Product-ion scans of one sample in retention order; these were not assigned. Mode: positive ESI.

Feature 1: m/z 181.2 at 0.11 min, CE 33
peaks:
  - mz: 131.9
    intensity: 0.032
  - mz: 133.0
    intensity: 0.622
  - mz: 134.0
    intensity: 1.000
  - mz: 134.9
    intensity: 0.359
  - mz: 135.9
    intensity: 0.041
  - mz: 149.0
    intensity: 0.031
  - mz: 161.1
    intensity: 0.026
  - mz: 161.9
    intensity: 0.074
  - mz: 162.9
    intensity: 0.228
  - mz: 164.0
    intensity: 0.053

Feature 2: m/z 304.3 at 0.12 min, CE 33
peaks:
  - mz: 199.2
    intensity: 0.117
  - mz: 286.8
    intensity: 1.000

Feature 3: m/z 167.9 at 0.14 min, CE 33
peaks:
  - mz: 83.9
    intensity: 0.213
  - mz: 84.8
    intensity: 0.059
  - mz: 120.2
    intensity: 0.023
  - mz: 121.0
    intensity: 0.359
  - mz: 121.9
    intensity: 0.161
  - mz: 122.9
    intensity: 0.076
  - mz: 124.0
    intensity: 0.020
  - mz: 125.0
    intensity: 0.020
  - mz: 131.1
    intensity: 0.027
  - mz: 132.1
    intensity: 0.027
  - mz: 134.9
    intensity: 0.093
  - mz: 136.1
    intensity: 0.025
  - mz: 139.0
    intensity: 0.127
  - mz: 140.1
    intensity: 0.159
  - mz: 148.3
    intensity: 0.028
  - mz: 149.1
    intensity: 0.577
  - mz: 149.9
    intensity: 1.000
  - mz: 151.0
    intensity: 0.403
  - mz: 168.0
    intensity: 0.029

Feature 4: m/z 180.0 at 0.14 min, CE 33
peaks:
  - mz: 123.1
    intensity: 0.052
  - mz: 131.9
    intensity: 0.114
  - mz: 132.9
    intensity: 0.752
  - mz: 134.0
    intensity: 0.734
  - mz: 135.0
    intensity: 0.215
  - mz: 145.0
    intensity: 0.022
  - mz: 147.0
    intensity: 0.089
  - mz: 148.0
    intensity: 0.024
  - mz: 150.9
    intensity: 0.091
  - mz: 152.0
    intensity: 0.040
  - mz: 161.0
    intensity: 0.176
  - mz: 161.9
    intensity: 0.250
  - mz: 163.0
    intensity: 1.000
  - mz: 164.9
    intensity: 0.021
  - mz: 180.1
    intensity: 0.032

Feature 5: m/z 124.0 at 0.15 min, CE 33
peaks:
  - mz: 67.9
    intensity: 0.095
  - mz: 78.9
    intensity: 0.023
  - mz: 94.9
    intensity: 0.037
  - mz: 106.0
    intensity: 0.064
  - mz: 106.9
    intensity: 1.000
  - mz: 123.9
    intensity: 0.771

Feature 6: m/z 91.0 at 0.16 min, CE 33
peaks:
  - mz: 62.1
    intensity: 0.030
  - mz: 72.8
    intensity: 0.105
  - mz: 90.9
    intensity: 1.000

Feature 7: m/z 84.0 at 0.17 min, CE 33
peaks:
  - mz: 83.9
    intensity: 1.000

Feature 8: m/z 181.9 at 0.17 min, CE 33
peaks:
  - mz: 133.0
    intensity: 0.508
  - mz: 134.0
    intensity: 1.000
  - mz: 135.0
    intensity: 0.426
  - mz: 136.1
    intensity: 0.045
  - mz: 162.0
    intensity: 0.036
  - mz: 163.1
    intensity: 0.076
  - mz: 163.9
    intensity: 0.299
  - mz: 164.9
    intensity: 0.033

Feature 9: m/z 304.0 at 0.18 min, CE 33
peaks:
  - mz: 199.1
    intensity: 0.191
  - mz: 285.2
    intensity: 0.028
  - mz: 286.8
    intensity: 1.000

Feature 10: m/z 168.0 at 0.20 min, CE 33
peaks:
  - mz: 83.9
    intensity: 0.189
  - mz: 84.8
    intensity: 0.062
  - mz: 120.9
    intensity: 0.321
  - mz: 122.0
    intensity: 0.143
  - mz: 123.0
    intensity: 0.052
  - mz: 130.0
    intensity: 0.021
  - mz: 131.2
    intensity: 0.021
  - mz: 134.9
    intensity: 0.084
  - mz: 135.9
    intensity: 0.024
  - mz: 138.8
    intensity: 0.106
  - mz: 140.0
    intensity: 0.180
  - mz: 148.9
    intensity: 0.283
  - mz: 149.9
    intensity: 1.000
  - mz: 151.0
    intensity: 0.369
  - mz: 168.0
    intensity: 0.030

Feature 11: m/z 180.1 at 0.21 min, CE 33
peaks:
  - mz: 123.0
    intensity: 0.029
  - mz: 131.8
    intensity: 0.071
  - mz: 133.0
    intensity: 0.667
  - mz: 133.9
    intensity: 1.000
  - mz: 135.0
    intensity: 0.209
  - mz: 147.0
    intensity: 0.040
  - mz: 148.1
    intensity: 0.024
  - mz: 151.0
    intensity: 0.054
  - mz: 152.0
    intensity: 0.024
  - mz: 160.9
    intensity: 0.128
  - mz: 161.9
    intensity: 0.172
  - mz: 163.0
    intensity: 0.707
  - mz: 180.1
    intensity: 0.022

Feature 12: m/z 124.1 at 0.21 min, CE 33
peaks:
  - mz: 56.9
    intensity: 0.022
  - mz: 67.9
    intensity: 0.083
  - mz: 78.9
    intensity: 0.029
  - mz: 94.9
    intensity: 0.036
  - mz: 106.1
    intensity: 0.074
  - mz: 106.9
    intensity: 1.000
  - mz: 124.0
    intensity: 0.733

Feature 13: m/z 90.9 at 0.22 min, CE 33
peaks:
  - mz: 61.9
    intensity: 0.044
  - mz: 72.9
    intensity: 0.072
  - mz: 91.0
    intensity: 1.000

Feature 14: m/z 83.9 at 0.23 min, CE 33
peaks:
  - mz: 54.9
    intensity: 0.001
  - mz: 83.8
    intensity: 1.000

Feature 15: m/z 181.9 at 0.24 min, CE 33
peaks:
  - mz: 133.0
    intensity: 0.512
  - mz: 134.1
    intensity: 1.000
  - mz: 135.0
    intensity: 0.440
  - mz: 136.0
    intensity: 0.053
  - mz: 161.1
    intensity: 0.022
  - mz: 162.1
    intensity: 0.041
  - mz: 163.3
    intensity: 0.103
  - mz: 163.9
    intensity: 0.185
  - mz: 165.0
    intensity: 0.029

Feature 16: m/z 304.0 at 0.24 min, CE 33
peaks:
  - mz: 199.1
    intensity: 0.191
  - mz: 285.5
    intensity: 0.042
  - mz: 286.8
    intensity: 1.000

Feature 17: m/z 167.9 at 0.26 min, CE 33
peaks:
  - mz: 83.8
    intensity: 0.283
  - mz: 85.0
    intensity: 0.089
  - mz: 97.0
    intensity: 0.022
  - mz: 107.0
    intensity: 0.022
  - mz: 121.0
    intensity: 0.326
  - mz: 122.0
    intensity: 0.138
  - mz: 122.9
    intensity: 0.055
  - mz: 125.0
    intensity: 0.029
  - mz: 129.9
    intensity: 0.024
  - mz: 131.0
    intensity: 0.020
  - mz: 131.9
    intensity: 0.042
  - mz: 134.9
    intensity: 0.085
  - mz: 139.1
    intensity: 0.129
  - mz: 140.1
    intensity: 0.161
  - mz: 148.9
    intensity: 0.354
  - mz: 149.9
    intensity: 1.000
  - mz: 150.9
    intensity: 0.493
  - mz: 168.0
    intensity: 0.037

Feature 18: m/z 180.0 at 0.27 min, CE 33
peaks:
  - mz: 123.1
    intensity: 0.057
  - mz: 132.0
    intensity: 0.128
  - mz: 133.0
    intensity: 0.864
  - mz: 134.0
    intensity: 0.924
  - mz: 135.0
    intensity: 0.190
  - mz: 136.0
    intensity: 0.023
  - mz: 144.9
    intensity: 0.026
  - mz: 146.8
    intensity: 0.087
  - mz: 148.0
    intensity: 0.026
  - mz: 150.0
    intensity: 0.022
  - mz: 151.0
    intensity: 0.109
  - mz: 152.0
    intensity: 0.055
  - mz: 160.9
    intensity: 0.201
  - mz: 162.0
    intensity: 0.255
  - mz: 163.1
    intensity: 1.000
  - mz: 180.0
    intensity: 0.025

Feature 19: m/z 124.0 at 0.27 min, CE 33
peaks:
  - mz: 67.9
    intensity: 0.094
  - mz: 95.0
    intensity: 0.038
  - mz: 106.9
    intensity: 1.000
  - mz: 123.9
    intensity: 0.688

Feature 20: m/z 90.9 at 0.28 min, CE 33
peaks:
  - mz: 61.0
    intensity: 0.007
  - mz: 61.9
    intensity: 0.044
  - mz: 72.9
    intensity: 0.130
  - mz: 90.9
    intensity: 1.000

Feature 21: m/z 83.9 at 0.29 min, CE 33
peaks:
  - mz: 83.8
    intensity: 1.000

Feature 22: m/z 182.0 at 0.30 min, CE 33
peaks:
  - mz: 133.0
    intensity: 0.487
  - mz: 134.0
    intensity: 1.000
  - mz: 135.0
    intensity: 0.409
  - mz: 136.0
    intensity: 0.057
  - mz: 162.0
    intensity: 0.035
  - mz: 163.1
    intensity: 0.066
  - mz: 163.9
    intensity: 0.211
  - mz: 165.1
    intensity: 0.032

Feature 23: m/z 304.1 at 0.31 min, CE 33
peaks:
  - mz: 199.2
    intensity: 0.139
  - mz: 285.6
    intensity: 0.035
  - mz: 286.9
    intensity: 1.000

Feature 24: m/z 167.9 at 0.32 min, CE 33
peaks:
  - mz: 83.9
    intensity: 0.224
  - mz: 84.9
    intensity: 0.089
  - mz: 121.0
    intensity: 0.322
  - mz: 122.0
    intensity: 0.135
  - mz: 123.1
    intensity: 0.054
  - mz: 125.0
    intensity: 0.028
  - mz: 130.0
    intensity: 0.029
  - mz: 131.1
    intensity: 0.024
  - mz: 132.0
    intensity: 0.036
  - mz: 134.9
    intensity: 0.053
  - mz: 135.9
    intensity: 0.023
  - mz: 139.0
    intensity: 0.129
  - mz: 140.0
    intensity: 0.159
  - mz: 148.9
    intensity: 0.297
  - mz: 149.9
    intensity: 1.000
  - mz: 150.9
    intensity: 0.481
  - mz: 168.2
    intensity: 0.022

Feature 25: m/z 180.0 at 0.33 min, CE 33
peaks:
  - mz: 123.1
    intensity: 0.051
  - mz: 132.0
    intensity: 0.134
  - mz: 133.0
    intensity: 0.905
  - mz: 134.0
    intensity: 0.911
  - mz: 135.1
    intensity: 0.216
  - mz: 137.0
    intensity: 0.021
  - mz: 145.1
    intensity: 0.023
  - mz: 146.9
    intensity: 0.084
  - mz: 148.0
    intensity: 0.029
  - mz: 150.1
    intensity: 0.026
  - mz: 151.1
    intensity: 0.104
  - mz: 152.1
    intensity: 0.048
  - mz: 160.8
    intensity: 0.198
  - mz: 161.9
    intensity: 0.280
  - mz: 163.0
    intensity: 1.000
  - mz: 180.0
    intensity: 0.058

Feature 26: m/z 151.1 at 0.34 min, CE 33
peaks:
  - mz: 89.0
    intensity: 0.036
  - mz: 104.0
    intensity: 0.021
  - mz: 105.0
    intensity: 0.033
  - mz: 107.0
    intensity: 0.059
  - mz: 109.0
    intensity: 0.053
  - mz: 122.0
    intensity: 0.128
  - mz: 122.9
    intensity: 1.000
  - mz: 124.0
    intensity: 0.187
  - mz: 131.9
    intensity: 0.467
  - mz: 132.9
    intensity: 0.405
  - mz: 134.1
    intensity: 0.061
  - mz: 151.0
    intensity: 0.311

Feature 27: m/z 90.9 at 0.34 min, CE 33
peaks:
  - mz: 61.9
    intensity: 0.036
  - mz: 72.9
    intensity: 0.124
  - mz: 90.9
    intensity: 1.000

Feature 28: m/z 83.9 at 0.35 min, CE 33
peaks:
  - mz: 83.8
    intensity: 1.000

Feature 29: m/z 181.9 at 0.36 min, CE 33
peaks:
  - mz: 133.1
    intensity: 0.591
  - mz: 134.0
    intensity: 1.000
  - mz: 135.1
    intensity: 0.418
  - mz: 136.0
    intensity: 0.042
  - mz: 148.9
    intensity: 0.020
  - mz: 161.0
    intensity: 0.022
  - mz: 162.0
    intensity: 0.032
  - mz: 163.1
    intensity: 0.072
  - mz: 163.9
    intensity: 0.238
  - mz: 165.0
    intensity: 0.035

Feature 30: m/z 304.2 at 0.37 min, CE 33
peaks:
  - mz: 199.1
    intensity: 0.150
  - mz: 286.9
    intensity: 1.000

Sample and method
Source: Nicotiana tabacum
Sample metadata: method: LC-MS positive ion mode, Thermo LTQ; material: leaf; strain: White Burley
Study: M-CMV infected Nicotiana tabacum
